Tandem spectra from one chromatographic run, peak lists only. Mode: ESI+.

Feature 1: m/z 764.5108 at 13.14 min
- >30%: 728.493	728.996	764.509
- 10-30%: 117.095	175.131	345.182	447.285	505.334	621.411	729.504	729.993	761.830
- <10%: 120.892	157.101	186.118	222.149	373.222	389.254	403.226	409.826	563.382	679.441

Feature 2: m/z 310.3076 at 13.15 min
- >30%: 310.307
- 10-30%: 95.086	113.083	116.986	133.979	150.030	165.004	170.010	175.064	196.855	256.261	268.296	269.187
- <10%: 86.028	102.091	142.118	168.069	182.050	209.075	209.106	273.885	295.161

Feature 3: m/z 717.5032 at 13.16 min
- >30%: 117.091	175.132	186.122	233.173	331.205	389.249	447.287	448.294	505.329	506.334	563.374	621.418	679.457
- 10-30%: 115.076	157.105	157.121	197.114	313.193	371.236	390.252	445.276	503.319

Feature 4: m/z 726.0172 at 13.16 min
- >30%: 117.090	157.102	175.132	186.122	389.248	447.291	505.331	563.372
- 10-30%: 115.076	157.122	179.069	206.140	215.146	233.171	313.196	331.206	448.290	506.349	619.399	621.416	622.418	679.461

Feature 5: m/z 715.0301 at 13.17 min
- >30%: 117.090	175.132	186.122	233.172	331.206	371.237	389.248	447.287	505.331	563.377	621.409	679.456
- 10-30%: 108.086	115.075	137.108	157.114	367.269	390.254	448.289	487.325	503.308	564.383

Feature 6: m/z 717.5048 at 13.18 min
- >30%: 117.092	175.130	331.208	389.249	390.249	447.290	505.333	563.376	621.411	679.458
- 10-30%: 115.075	157.102	157.118	186.123	233.174	313.200	448.298	487.320	506.328	564.376	622.417	680.464

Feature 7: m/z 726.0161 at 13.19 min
- >30%: 117.091	157.102	175.131	186.122	215.138	233.175	389.248	447.290	505.335	563.368	564.370	621.415	679.462
- 10-30%: 157.117	313.200	331.212	371.241	390.254	506.335	562.360	622.425	680.477

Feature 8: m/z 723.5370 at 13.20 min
- >30%: 117.090	175.131	186.122	215.147	233.173	389.250	447.293	505.331	563.367	621.405	679.464
- 10-30%: 115.076	157.115	235.157	244.162	255.159	313.198	331.207	371.243	387.220	506.331	622.415

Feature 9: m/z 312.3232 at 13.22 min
- >30%: 312.325
- 10-30%: 99.059	116.105	130.157	137.068	144.074	147.007	148.081	151.142	156.093	172.090	213.124	227.059	231.870	232.179	256.258	270.163	270.889	284.294	310.313
- <10%: 218.077	256.198

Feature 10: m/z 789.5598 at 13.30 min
- >30%: 789.560
- 10-30%: 397.272	787.027
- <10%: 99.091	171.098	175.135	186.123	214.790	233.164	240.170	255.152	415.277	416.283	427.221	433.292	455.773	506.346	584.378	757.537	787.530	787.628	788.046

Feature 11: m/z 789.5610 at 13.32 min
- >30%: 789.551
- 10-30%: 415.271	757.525	758.013	786.520	787.010
- <10%: 117.090	131.067	175.131	177.122	186.114	222.129	274.150	285.290	313.185	403.276	447.292	490.957	520.326	635.397	758.527	787.554

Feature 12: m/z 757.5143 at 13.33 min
- >30%: 757.515
- 10-30%: 447.290
- <10%: 117.093	157.111	175.132	186.120	215.138	233.178	246.155	313.190	331.208	389.245	411.243	448.304	505.326	506.342	563.363	621.413	622.424	737.514	755.458	755.510

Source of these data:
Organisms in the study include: Homo sapiens, Rattus norvegicus
Instrument: maXis
Preparation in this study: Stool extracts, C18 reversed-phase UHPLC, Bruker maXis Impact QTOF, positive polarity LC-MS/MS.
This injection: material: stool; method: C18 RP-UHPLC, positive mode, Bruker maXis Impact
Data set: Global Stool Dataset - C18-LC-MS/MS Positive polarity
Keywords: Stool
